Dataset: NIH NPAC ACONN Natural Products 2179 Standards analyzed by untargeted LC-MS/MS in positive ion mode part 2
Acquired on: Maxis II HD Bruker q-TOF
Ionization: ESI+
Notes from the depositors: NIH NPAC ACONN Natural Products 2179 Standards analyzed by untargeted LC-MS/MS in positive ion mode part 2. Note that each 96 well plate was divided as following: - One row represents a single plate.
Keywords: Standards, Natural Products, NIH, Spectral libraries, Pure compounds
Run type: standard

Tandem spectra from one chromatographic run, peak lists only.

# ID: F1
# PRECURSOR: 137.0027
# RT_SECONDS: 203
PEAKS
    95.0097 = 999
    86.9923 = 771
    95.9989 = 662
    104.0144 = 634
    77.9864 = 320
    86.0041 = 319
    116.0075 = 140
    97.0008 = 111
    108.0120 = 86
    125.0101 = 51
    87.9925 = 45
    79.0196 = 34
    104.9979 = 33
    79.0035 = 32
    118.9925 = 32
    86.9600 = 31
    109.0089 = 25
    78.9880 = 25
    78.0368 = 25
    95.0484 = 21
    116.9847 = 21
    105.0155 = 21
END

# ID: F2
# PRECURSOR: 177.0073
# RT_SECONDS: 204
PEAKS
    95.0098 = 999
    104.0142 = 530
    96.0053 = 360
    86.0029 = 288
    116.0060 = 219
    117.0043 = 185
    86.9945 = 159
    105.0118 = 144
    125.0121 = 118
    147.0060 = 116
    118.0004 = 107
    97.0044 = 92
    87.9953 = 84
    108.9949 = 67
    126.0076 = 62
    146.0068 = 61
    76.9973 = 57
    91.0535 = 52
    99.9883 = 41
    77.9870 = 38
    118.9971 = 34
    129.0073 = 23
    97.9966 = 22
    87.9764 = 21
END

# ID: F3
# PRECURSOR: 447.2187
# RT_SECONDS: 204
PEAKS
    255.0039 = 999
    176.9895 = 940
    134.9986 = 500
    195.0058 = 460
    213.0113 = 406
    116.9878 = 270
    315.0392 = 252
    147.1166 = 246
    135.1165 = 228
    161.1055 = 212
    98.9758 = 183
    145.1048 = 178
    306.1567 = 166
    293.2491 = 163
    154.9859 = 162
    164.9846 = 157
    219.0611 = 148
    161.1356 = 147
    153.0940 = 143
    272.9998 = 142
    170.1099 = 138
    299.0250 = 137
    368.2025 = 125
    123.1167 = 124
    135.0996 = 124
    195.0356 = 123
    95.0845 = 121
    237.0184 = 119
    188.9656 = 118
    189.1582 = 116
    370.1378 = 115
    131.0845 = 114
    255.9976 = 114
    288.1490 = 114
    327.8720 = 113
    121.1095 = 111
END

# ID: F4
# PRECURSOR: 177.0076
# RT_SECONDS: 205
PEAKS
    95.0091 = 999
    104.0148 = 610
    86.0030 = 359
    96.0062 = 356
    86.9979 = 202
    117.0040 = 175
    116.0073 = 160
    125.0117 = 130
    105.0134 = 129
    97.0037 = 125
    126.0101 = 103
    76.9991 = 92
    77.9900 = 83
    146.0091 = 77
    147.0053 = 68
    118.0005 = 65
    87.9953 = 60
    91.0543 = 53
    108.9969 = 45
    102.9528 = 41
    107.0016 = 40
    118.9945 = 37
    78.9916 = 28
    81.0167 = 25
    109.9909 = 23
    85.9625 = 23
    156.9731 = 22
    127.0054 = 22
    88.9972 = 20
END

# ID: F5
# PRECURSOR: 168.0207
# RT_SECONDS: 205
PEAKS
    108.0166 = 999
    101.9976 = 547
    138.0179 = 372
    100.0013 = 349
    109.0118 = 278
    111.0043 = 155
    101.0018 = 152
    138.9915 = 123
    102.9979 = 110
    120.9768 = 105
    99.0061 = 102
    78.0106 = 93
    95.0104 = 90
    131.0080 = 84
    79.0102 = 80
    110.0083 = 79
    91.9854 = 79
    139.0155 = 72
    117.0231 = 59
    84.9774 = 53
    90.9013 = 51
    153.9979 = 51
    152.0016 = 46
    87.0197 = 45
    140.9900 = 44
    156.9550 = 43
    104.0180 = 40
    90.1136 = 40
    100.9835 = 37
    82.9799 = 36
    86.0128 = 35
    129.0174 = 35
    155.0204 = 35
    70.0628 = 35
    103.9771 = 35
    134.9210 = 35
END

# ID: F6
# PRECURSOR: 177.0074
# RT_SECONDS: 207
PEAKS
    95.0085 = 999
    104.0156 = 576
    116.0063 = 384
    96.0072 = 323
    86.0040 = 303
    86.9973 = 256
    117.0032 = 150
    97.0062 = 143
    118.0003 = 114
    125.0101 = 95
    147.0059 = 94
    126.0098 = 88
    108.9949 = 86
    76.9982 = 65
    87.9923 = 64
    91.0519 = 56
    146.0106 = 46
    107.9978 = 46
    77.9889 = 42
    105.0139 = 36
    102.9505 = 34
    98.9941 = 32
    79.0202 = 29
    69.9813 = 23
END

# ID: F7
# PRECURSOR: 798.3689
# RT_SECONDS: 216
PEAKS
    391.1754 = 999
    331.1552 = 532
    411.1797 = 428
    303.1618 = 324
    392.1808 = 321
    413.1608 = 219
    285.1508 = 218
    408.2026 = 204
    332.1595 = 198
    247.0963 = 103
    275.1655 = 94
    412.1830 = 92
    409.2066 = 86
    273.1504 = 73
    304.1650 = 70
    257.1571 = 59
    261.1139 = 56
    233.1177 = 56
    393.1777 = 54
    286.1516 = 47
    603.2604 = 42
    383.1830 = 41
    429.1944 = 36
    333.1616 = 29
    437.1970 = 29
    229.0850 = 27
    243.1063 = 26
    276.1697 = 24
    410.2107 = 22
    205.0836 = 21
    262.1172 = 21
    603.7681 = 20
END

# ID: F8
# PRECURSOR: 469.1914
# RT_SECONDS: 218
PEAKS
    331.1565 = 999
    391.1805 = 740
    303.1591 = 534
    285.1486 = 500
    247.0966 = 470
    273.1503 = 453
    79.0204 = 451
    261.1163 = 333
    346.2115 = 313
    275.1648 = 309
    332.1575 = 250
    390.1992 = 246
    359.1880 = 220
    233.1160 = 214
    219.1057 = 189
    270.1229 = 185
    389.2065 = 177
    181.0897 = 172
    220.1009 = 143
    271.1353 = 138
    276.1466 = 138
    227.1070 = 136
    201.0929 = 129
    245.1181 = 124
    276.1622 = 120
    297.1886 = 119
    254.1223 = 114
    248.0999 = 110
    243.0994 = 106
    263.1292 = 90
    345.2073 = 87
    217.0866 = 86
    227.1439 = 84
    392.1775 = 79
    299.1638 = 78
    119.0849 = 77
END

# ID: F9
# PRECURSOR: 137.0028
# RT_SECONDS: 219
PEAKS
    95.9998 = 999
    95.0101 = 798
    86.9944 = 685
    104.0160 = 406
    86.0063 = 287
    77.9895 = 249
    76.9963 = 128
    116.0082 = 119
    125.0129 = 109
    87.9997 = 88
    115.9951 = 67
    97.0062 = 66
    78.0124 = 51
    118.9973 = 48
    95.0814 = 40
    92.9009 = 40
    113.0248 = 39
    101.9565 = 38
    78.9769 = 38
    104.9937 = 36
    94.0719 = 36
    85.9823 = 35
    105.0161 = 34
    70.8807 = 33
    90.9516 = 31
    107.0025 = 30
    87.9295 = 28
    103.9511 = 27
    94.9579 = 26
    74.9781 = 26
    79.0214 = 21
END

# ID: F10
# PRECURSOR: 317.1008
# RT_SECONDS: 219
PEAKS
    199.0582 = 999
    152.9918 = 740
    79.0214 = 678
    184.0518 = 573
    229.0584 = 439
    295.0555 = 408
    134.9809 = 394
    218.0842 = 366
    307.0909 = 321
    163.0550 = 311
    171.0022 = 297
    265.0453 = 284
    277.0405 = 249
    169.0587 = 230
    163.0362 = 226
    234.0989 = 219
    148.0423 = 209
    178.0597 = 203
    291.0571 = 187
    175.0467 = 185
    200.0931 = 184
    162.0432 = 177
    301.0774 = 177
    220.0622 = 163
    190.0540 = 162
    181.0505 = 159
    215.1114 = 158
    171.0841 = 155
    241.0884 = 154
    267.1786 = 152
    95.0090 = 149
    212.9944 = 146
    309.1033 = 145
    235.1131 = 145
    283.0717 = 141
END

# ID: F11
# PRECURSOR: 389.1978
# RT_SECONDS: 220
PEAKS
    301.1877 = 999
    273.1934 = 923
    259.1031 = 842
    283.1772 = 824
    215.1142 = 658
    197.0984 = 548
    255.1075 = 508
    285.1893 = 430
    329.1775 = 390
    283.1361 = 386
    265.1666 = 351
    215.0639 = 345
    209.1004 = 335
    157.0683 = 310
    331.2100 = 307
    226.0639 = 283
    223.1249 = 274
    183.0875 = 269
    243.1404 = 262
    268.1832 = 256
    267.1841 = 245
    200.0823 = 234
    253.1289 = 230
    173.0663 = 228
    311.1638 = 223
    313.1856 = 220
    229.1281 = 203
    149.0607 = 198
    197.1393 = 194
    182.0762 = 187
    302.1839 = 184
    193.0914 = 183
    237.0963 = 182
    119.0494 = 179
    70.0744 = 171
    205.0932 = 170
END

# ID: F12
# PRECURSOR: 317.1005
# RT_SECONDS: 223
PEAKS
    79.0206 = 999
    184.0470 = 830
    215.1081 = 610
    307.0852 = 518
    134.9805 = 477
    152.9896 = 398
    218.0807 = 363
    169.0644 = 359
    163.0529 = 340
    146.0327 = 331
    170.9998 = 320
    278.0530 = 306
    262.0765 = 290
    199.0608 = 280
    180.9834 = 262
    281.0724 = 256
    190.0478 = 251
    214.0527 = 251
    248.0658 = 246
    148.0276 = 240
    213.0942 = 223
    290.0583 = 221
    278.1009 = 215
    178.0525 = 214
    303.0605 = 212
    170.0665 = 210
    315.0206 = 210
    191.0537 = 209
    154.0300 = 206
    209.0924 = 200
    277.0272 = 199
    260.0315 = 198
    295.0540 = 197
    252.0244 = 196
    156.0472 = 196
    309.0677 = 192
END

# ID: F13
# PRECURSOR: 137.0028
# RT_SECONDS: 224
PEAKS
    95.0093 = 999
    86.9912 = 808
    95.9971 = 671
    104.0130 = 431
    116.0093 = 430
    86.0025 = 412
    77.9862 = 162
    87.9925 = 124
    125.0146 = 92
    118.9498 = 77
    108.0140 = 77
    102.9534 = 68
    107.0027 = 68
    116.9922 = 59
    77.9670 = 58
    91.9799 = 57
    89.9907 = 55
    112.8947 = 48
    94.9622 = 45
    76.9995 = 43
    87.9281 = 41
    98.9943 = 41
    118.0014 = 39
    97.0083 = 36
    108.8588 = 31
    120.9613 = 31
    78.9910 = 28
    79.0680 = 22
    73.9782 = 22
END

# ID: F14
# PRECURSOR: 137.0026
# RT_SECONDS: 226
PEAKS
    95.0092 = 999
    95.9972 = 745
    86.9922 = 649
    104.0139 = 317
    86.0042 = 273
    77.9860 = 109
    79.0216 = 106
    116.0069 = 81
    88.0031 = 71
    74.9762 = 67
    102.9536 = 66
    96.9846 = 58
    99.9992 = 56
    97.0019 = 55
    125.0116 = 55
    103.9552 = 45
END

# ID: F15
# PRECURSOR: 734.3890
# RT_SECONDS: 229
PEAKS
    283.1709 = 999
    376.2149 = 938
    359.1852 = 676
    259.1351 = 451
    265.1607 = 418
    315.1960 = 397
    245.1178 = 352
    223.1133 = 352
    241.1225 = 332
    215.1075 = 176
    377.2086 = 160
    227.1070 = 150
    229.1187 = 138
    376.1777 = 136
    273.1475 = 135
    297.1884 = 129
    255.1394 = 123
    224.1211 = 117
    225.1286 = 114
    199.1183 = 113
    255.1743 = 110
    316.1962 = 107
    109.1002 = 105
    360.1900 = 102
    253.1291 = 98
    237.1073 = 95
    247.1387 = 92
    156.0974 = 86
    159.0351 = 85
    437.1981 = 84
    185.0997 = 81
    284.1771 = 81
    199.0747 = 80
    233.1541 = 78
    285.1783 = 78
    256.1272 = 77
END

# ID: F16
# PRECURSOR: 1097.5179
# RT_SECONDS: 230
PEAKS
    381.1677 = 999
    382.1665 = 122
    321.1482 = 101
    383.1808 = 73
    123.0428 = 49
    244.0731 = 46
    176.0650 = 46
    739.3532 = 42
    154.9822 = 41
    149.0631 = 35
    374.1055 = 35
    526.6611 = 33
    168.9614 = 31
    505.3282 = 29
    517.2393 = 29
    219.1060 = 29
    328.1196 = 28
    277.1056 = 27
    517.2828 = 27
    577.2147 = 26
    537.9697 = 26
    155.9384 = 25
    737.6554 = 25
    249.2220 = 24
    337.0499 = 24
    737.0027 = 24
    95.0863 = 24
    351.0400 = 23
    177.1270 = 23
    318.1342 = 23
    258.1163 = 22
    584.0935 = 21
    322.1456 = 21
    547.1420 = 21
    741.3798 = 21
    334.1615 = 21
END

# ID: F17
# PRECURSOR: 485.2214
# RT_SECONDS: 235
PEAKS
    79.0210 = 999
    389.1990 = 664
    361.2008 = 322
    313.1837 = 214
    345.2009 = 170
    330.1858 = 105
    285.1874 = 102
    267.1768 = 96
    215.1071 = 90
    81.0164 = 77
    375.1846 = 74
    283.1401 = 70
    281.1509 = 69
    183.0783 = 68
    257.1120 = 67
    207.0990 = 66
    145.0999 = 61
    253.1274 = 59
    268.1859 = 57
    201.0892 = 57
    200.0853 = 51
    298.1708 = 48
    137.0952 = 46
    175.0713 = 45
    271.1689 = 45
    362.2053 = 44
    327.2128 = 43
    140.0705 = 42
    221.1183 = 39
    297.1408 = 39
    374.6731 = 38
    353.6603 = 36
    390.1920 = 35
    238.0982 = 35
    143.0800 = 35
    171.0797 = 35
END

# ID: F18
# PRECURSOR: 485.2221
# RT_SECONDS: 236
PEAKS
    79.0203 = 999
    389.1963 = 261
    313.1848 = 244
    361.2069 = 230
    207.1050 = 117
    330.1761 = 113
    145.1035 = 107
    257.1172 = 103
    93.0692 = 79
    285.1832 = 79
    238.1014 = 76
    201.0860 = 70
    173.1026 = 66
    345.2017 = 66
    227.1057 = 65
    182.0855 = 63
    229.1196 = 63
    181.0845 = 59
    298.1518 = 55
    258.1212 = 55
    255.1339 = 54
    327.1950 = 52
    145.0304 = 51
    247.1322 = 50
    204.0762 = 50
    225.0910 = 50
    133.1030 = 46
    138.0834 = 46
    426.2808 = 45
    107.0868 = 43
    134.8540 = 41
    171.0017 = 40
    154.0755 = 39
    174.1371 = 39
    313.1185 = 39
    253.1253 = 39
END

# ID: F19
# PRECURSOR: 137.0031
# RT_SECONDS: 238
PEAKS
    95.9976 = 999
    86.9932 = 725
    104.0148 = 594
    95.0070 = 582
    86.0025 = 261
    77.9880 = 184
    76.9988 = 144
    99.0038 = 131
    125.0089 = 109
    74.9774 = 69
    107.9905 = 69
    120.9615 = 64
    91.9866 = 62
    71.9889 = 59
    96.9754 = 51
    88.9933 = 49
    92.9824 = 48
    109.9879 = 48
    96.0632 = 45
    109.0263 = 44
    118.9433 = 43
    81.8818 = 37
    97.0039 = 37
END

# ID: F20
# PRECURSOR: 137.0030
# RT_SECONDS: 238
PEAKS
    95.0100 = 999
    95.9990 = 911
    86.9924 = 715
    86.0031 = 424
    104.0141 = 372
    116.0062 = 284
    77.9871 = 274
    97.0000 = 137
    108.0114 = 129
    102.9521 = 87
    125.0105 = 77
    105.0028 = 65
    105.9195 = 60
    76.9873 = 58
    78.0109 = 56
    96.0501 = 55
    78.9934 = 54
    95.8807 = 42
    91.9665 = 35
    134.9756 = 34
    96.0757 = 25
END

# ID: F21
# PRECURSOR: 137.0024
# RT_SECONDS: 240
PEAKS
    95.0091 = 999
    104.0132 = 458
    95.9995 = 436
    86.9919 = 353
    86.0037 = 199
    125.0105 = 130
    86.0676 = 100
    88.0029 = 94
    116.0079 = 77
    76.9964 = 71
    114.0570 = 71
    87.9275 = 64
    92.9122 = 56
    84.9607 = 41
    87.8624 = 40
    108.9236 = 24
END

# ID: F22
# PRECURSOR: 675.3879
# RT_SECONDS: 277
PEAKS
    675.3892 = 999
    381.1693 = 210
    382.1709 = 65
    305.1494 = 34
    317.2069 = 23
    315.1880 = 21
    400.1834 = 18
    399.1767 = 18
    616.3773 = 12
    634.2047 = 11
    275.2155 = 10
    565.9920 = 10
    600.6358 = 10
    383.1734 = 10
    337.1709 = 10
    353.1758 = 10
    292.9692 = 10
    639.2697 = 10
    381.1097 = 9
    444.8637 = 9
    235.1247 = 9
    275.0217 = 9
    329.0215 = 9
    563.4441 = 9
    123.0822 = 8
    349.1314 = 8
    507.9090 = 8
    243.9479 = 8
    319.2180 = 7
    448.3325 = 7
    434.0826 = 7
    340.9770 = 7
    508.9481 = 7
    256.0063 = 7
    531.2814 = 7
    355.1608 = 7
END

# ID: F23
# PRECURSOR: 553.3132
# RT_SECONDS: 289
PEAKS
    363.1726 = 999
    251.0470 = 946
    307.1104 = 628
    419.2364 = 610
    475.2994 = 275
    364.1756 = 158
    252.0485 = 84
    420.2321 = 73
    147.1149 = 59
    308.1158 = 58
    79.0210 = 51
    269.0565 = 46
    476.3031 = 43
    225.0525 = 37
    363.1249 = 34
    285.0143 = 31
    153.0717 = 28
    251.0005 = 28
    91.0584 = 24
    419.1829 = 24
END

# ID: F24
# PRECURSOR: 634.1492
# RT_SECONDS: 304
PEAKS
    634.1536 = 999
    226.0432 = 32
    179.1099 = 32
    169.0634 = 29
    283.1700 = 25
    271.1678 = 24
    345.1153 = 23
    601.3567 = 22
    363.2983 = 21
    317.1134 = 20
    356.0793 = 20
    211.1262 = 19
    303.0619 = 18
    575.3792 = 18
    281.1021 = 17
    211.1501 = 17
    301.0670 = 17
    124.9413 = 17
    321.0221 = 16
    399.2162 = 16
    517.1432 = 15
    200.0968 = 15
    173.0971 = 15
    385.0354 = 14
    410.9628 = 14
    175.9919 = 14
    253.1669 = 14
    207.0224 = 14
    121.0627 = 14
    317.1578 = 14
    299.0512 = 14
    381.2391 = 14
    257.1212 = 14
    302.0497 = 13
    365.3043 = 13
    129.0536 = 13
END

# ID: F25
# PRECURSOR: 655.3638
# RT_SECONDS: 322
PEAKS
    655.3655 = 999
    638.4852 = 31
    386.1523 = 31
    330.9928 = 28
    576.8442 = 28
    131.0231 = 27
    626.3508 = 26
    323.2480 = 25
    158.9596 = 25
    628.5156 = 24
    415.1245 = 24
    640.6628 = 23
    248.8582 = 23
    653.3749 = 23
    487.1765 = 22
    535.5887 = 22
    629.5936 = 21
    579.3458 = 21
    296.9644 = 19
    201.1642 = 19
    251.0304 = 19
    543.9417 = 18
    280.9039 = 17
    80.9439 = 17
    280.1367 = 17
    610.3770 = 16
    310.3197 = 16
    485.0155 = 16
    383.2036 = 16
    458.1674 = 16
    489.4360 = 16
    313.3087 = 15
    495.1211 = 15
    163.0735 = 14
    299.2345 = 13
    389.2547 = 13
END

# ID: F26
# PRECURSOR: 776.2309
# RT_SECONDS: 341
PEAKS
    299.0633 = 999
    355.0710 = 852
    225.0437 = 650
    285.0101 = 630
    371.1031 = 556
    359.0309 = 436
    91.0571 = 418
    223.0652 = 411
    429.0899 = 319
    445.1219 = 272
    73.0449 = 260
    356.0705 = 249
    167.0566 = 244
    300.0628 = 238
    226.0447 = 165
    503.1112 = 159
    297.0836 = 133
    372.1037 = 129
    360.0282 = 124
    283.0331 = 122
    286.0124 = 121
    149.0453 = 114
    281.0511 = 108
    357.0642 = 106
    224.0648 = 94
    227.0213 = 87
    430.0955 = 82
    301.0617 = 79
    207.0319 = 72
    373.1006 = 61
    303.0232 = 58
    342.9951 = 55
    168.0583 = 53
    446.1213 = 53
    267.0030 = 49
    415.0385 = 49
END

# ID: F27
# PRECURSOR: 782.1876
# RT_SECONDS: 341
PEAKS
    782.1923 = 999
    300.0675 = 28
    184.8904 = 20
    721.0224 = 18
    301.0657 = 14
    302.0616 = 13
    471.3239 = 13
    165.0177 = 12
    175.9584 = 12
    362.0361 = 11
    372.0976 = 11
    201.1337 = 10
    371.1584 = 10
    225.0616 = 10
    190.0399 = 10
    357.0617 = 10
    85.0609 = 9
    223.0614 = 9
    304.0490 = 9
    469.5421 = 9
    514.3646 = 9
    285.0175 = 9
    779.8697 = 9
    779.3040 = 9
    168.0619 = 9
    527.3262 = 9
    358.0501 = 9
    779.2004 = 8
    779.3707 = 8
    344.9939 = 8
    308.1309 = 8
    624.4722 = 8
    285.9211 = 7
    330.0021 = 7
    225.0329 = 7
    780.1664 = 7
END

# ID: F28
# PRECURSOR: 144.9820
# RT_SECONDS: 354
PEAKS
    121.9655 = 999
    131.9597 = 184
    103.9569 = 104
    118.9484 = 72
    90.9339 = 64
    122.9675 = 62
    118.9695 = 38
    98.9525 = 34
END

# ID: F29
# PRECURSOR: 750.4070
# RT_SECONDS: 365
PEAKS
    709.3846 = 999
    710.3868 = 311
    711.3808 = 244
    693.3527 = 116
    695.3545 = 47
    694.3563 = 46
    712.3870 = 33
    487.1850 = 30
    387.2081 = 30
    333.0677 = 29
END

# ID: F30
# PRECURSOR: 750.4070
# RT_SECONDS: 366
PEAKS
    709.3826 = 999
    710.3870 = 391
    711.3829 = 273
    693.3558 = 130
    694.3553 = 58
    695.3547 = 47
    712.3866 = 44
    487.1843 = 30
    387.2060 = 27
    147.1153 = 22
END

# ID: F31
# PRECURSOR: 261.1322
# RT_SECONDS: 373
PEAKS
    261.1315 = 999
    170.9976 = 185
    194.0171 = 129
    228.8913 = 125
    195.0168 = 77
    92.9523 = 71
    107.0483 = 55
    210.8835 = 54
    122.9442 = 47
    155.9577 = 46
    147.0798 = 46
    220.8884 = 39
    212.0255 = 36
    243.0233 = 36
    187.9428 = 35
    118.9649 = 34
    162.0871 = 34
    135.1036 = 33
    220.8662 = 30
    126.9667 = 29
    158.9258 = 29
    145.0662 = 28
    131.0546 = 28
    188.9960 = 27
    190.9887 = 27
    135.9398 = 26
    154.9416 = 26
    105.0711 = 25
    174.9919 = 25
    179.1080 = 25
    105.0459 = 24
    252.8979 = 23
    170.9642 = 23
    180.9915 = 21
END

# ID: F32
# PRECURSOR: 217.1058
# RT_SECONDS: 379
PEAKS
    217.1055 = 999
    91.0582 = 120
    199.0281 = 105
    90.9752 = 101
    155.9551 = 48
END

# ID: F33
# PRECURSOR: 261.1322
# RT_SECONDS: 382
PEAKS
    261.1297 = 999
    170.9936 = 537
    154.9465 = 278
    194.0098 = 242
    147.0869 = 221
    143.0885 = 203
    79.0199 = 175
    139.9085 = 156
    146.0688 = 128
    210.8820 = 127
    207.1254 = 118
    158.9934 = 110
    103.0636 = 106
    133.0678 = 101
    123.9260 = 97
    189.0076 = 97
    156.9629 = 96
    191.0032 = 96
    246.0599 = 93
    145.0626 = 90
    212.9520 = 84
    84.9308 = 82
    199.0535 = 80
    220.8716 = 78
    249.9014 = 78
    154.9752 = 75
    126.9709 = 71
    172.9919 = 71
    131.0877 = 69
    119.0514 = 67
    119.0885 = 60
    190.0665 = 58
    176.0003 = 52
END

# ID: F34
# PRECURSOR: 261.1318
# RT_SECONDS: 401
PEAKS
    261.1297 = 999
    170.9925 = 120
    154.9473 = 60
    133.9761 = 44
    192.8752 = 43
    133.1024 = 43
    214.1445 = 38
    131.0841 = 37
    132.0580 = 33
    124.9623 = 30
    189.0101 = 29
    256.8889 = 29
    246.9073 = 28
    119.0873 = 28
    245.1548 = 28
    187.0838 = 27
    107.9413 = 27
    152.9589 = 27
    156.9644 = 26
    140.9337 = 26
    213.8738 = 24
    92.9479 = 24
    194.0078 = 20
    238.8801 = 19
    203.8890 = 17
    243.0617 = 15
    152.9866 = 14
END

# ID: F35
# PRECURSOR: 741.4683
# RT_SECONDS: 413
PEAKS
    663.4573 = 999
    495.2703 = 866
    607.3952 = 635
    439.2065 = 511
    551.3326 = 506
    383.1399 = 386
    496.2723 = 292
    664.4620 = 275
    440.2120 = 273
    608.3998 = 176
    327.0749 = 158
    552.3357 = 126
    384.1516 = 111
    685.4430 = 80
    665.4647 = 76
    90.9775 = 63
    741.4714 = 50
    609.3947 = 47
    147.1217 = 40
    383.0929 = 39
    363.1736 = 39
    607.2975 = 37
    609.3518 = 34
    307.1107 = 31
    80.9426 = 30
    441.2248 = 29
    251.0475 = 28
    328.0803 = 25
    437.1944 = 24
    419.1989 = 23
    604.5557 = 22
    495.0835 = 22
    139.0627 = 22
    553.3301 = 21
    607.5230 = 20
END

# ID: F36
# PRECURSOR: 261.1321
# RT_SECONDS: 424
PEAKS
    261.1301 = 999
    92.9500 = 108
    170.9894 = 91
    115.0527 = 88
    174.0739 = 83
    74.9374 = 77
    152.9657 = 72
    238.8829 = 71
    123.0465 = 58
    161.0977 = 54
    175.1392 = 54
    79.0206 = 52
    193.8870 = 46
    219.9897 = 46
    116.9732 = 45
    145.0928 = 45
    164.1073 = 44
    147.0869 = 43
    210.8826 = 42
    142.0778 = 42
    224.9573 = 39
    245.1590 = 38
    119.8913 = 37
    233.0016 = 34
    233.8942 = 32
    220.8738 = 32
    128.0610 = 32
    142.9503 = 32
    194.0156 = 32
    228.9019 = 30
    247.1086 = 30
    152.9899 = 29
    90.9572 = 28
    190.9993 = 28
    234.9984 = 27
    95.0640 = 25
END

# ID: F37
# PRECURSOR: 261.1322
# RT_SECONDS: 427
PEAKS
    261.1306 = 999
    170.9939 = 106
    119.0853 = 79
    133.0644 = 79
    219.0874 = 63
    233.9003 = 57
    81.0674 = 48
    110.9596 = 48
    228.8893 = 45
    92.9448 = 45
    164.1079 = 43
    124.9399 = 42
    116.9696 = 40
    159.1190 = 39
    220.8852 = 38
    109.0642 = 38
    182.9621 = 37
    175.1145 = 36
    91.0557 = 33
    180.9926 = 30
    194.0076 = 28
    133.9742 = 27
    125.9579 = 24
    120.9424 = 22
    153.9627 = 21
    172.9552 = 20
END

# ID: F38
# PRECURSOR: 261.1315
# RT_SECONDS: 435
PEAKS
    261.1302 = 999
    128.0713 = 96
    105.0719 = 76
    170.9941 = 74
    192.1116 = 74
    72.8908 = 70
    230.8752 = 68
    161.0232 = 66
    147.0809 = 60
    217.1018 = 50
    95.9536 = 48
    204.1042 = 46
    162.0955 = 43
    95.0467 = 43
    162.1301 = 43
    176.0014 = 41
    215.8881 = 40
    142.9410 = 40
    228.8934 = 40
    204.1736 = 39
    151.1166 = 39
    233.8917 = 37
    194.0119 = 36
    202.8695 = 25
    194.1150 = 23
    171.8129 = 19
    174.9979 = 18
END

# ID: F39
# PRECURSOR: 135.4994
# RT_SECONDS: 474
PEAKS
    90.9477 = 999
    72.9365 = 593
    95.9968 = 295
    95.0078 = 278
    100.9436 = 221
    88.9136 = 196
    86.9940 = 140
    108.9571 = 132
    90.9236 = 103
    111.0101 = 81
    108.0125 = 75
    84.0555 = 74
    86.0884 = 73
    71.9534 = 71
    94.9915 = 67
    116.9296 = 58
    120.9487 = 55
    131.9751 = 53
    86.0029 = 48
    86.1123 = 46
    118.9503 = 42
    117.9549 = 41
    88.9523 = 27
    94.9432 = 22
END

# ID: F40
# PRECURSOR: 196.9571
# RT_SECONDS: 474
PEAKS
    134.9567 = 999
    152.9659 = 343
    79.0218 = 183
    101.9515 = 165
    168.9618 = 124
    183.0279 = 119
    156.9895 = 115
    101.9171 = 98
    166.9974 = 96
    137.9292 = 95
    120.9236 = 90
    104.9585 = 85
    141.9561 = 83
    145.9821 = 81
    118.9421 = 72
    103.9010 = 71
    122.9257 = 70
    120.9839 = 68
    97.0081 = 67
    134.9168 = 67
    125.0046 = 67
    155.9820 = 67
    193.9761 = 65
    196.9589 = 63
    120.0259 = 61
    138.9532 = 60
    150.9551 = 60
    119.9613 = 58
    136.9306 = 55
    155.9361 = 54
    121.1061 = 52
    161.9207 = 52
    119.9147 = 51
    158.0542 = 51
    90.9359 = 47
    117.9155 = 47
END
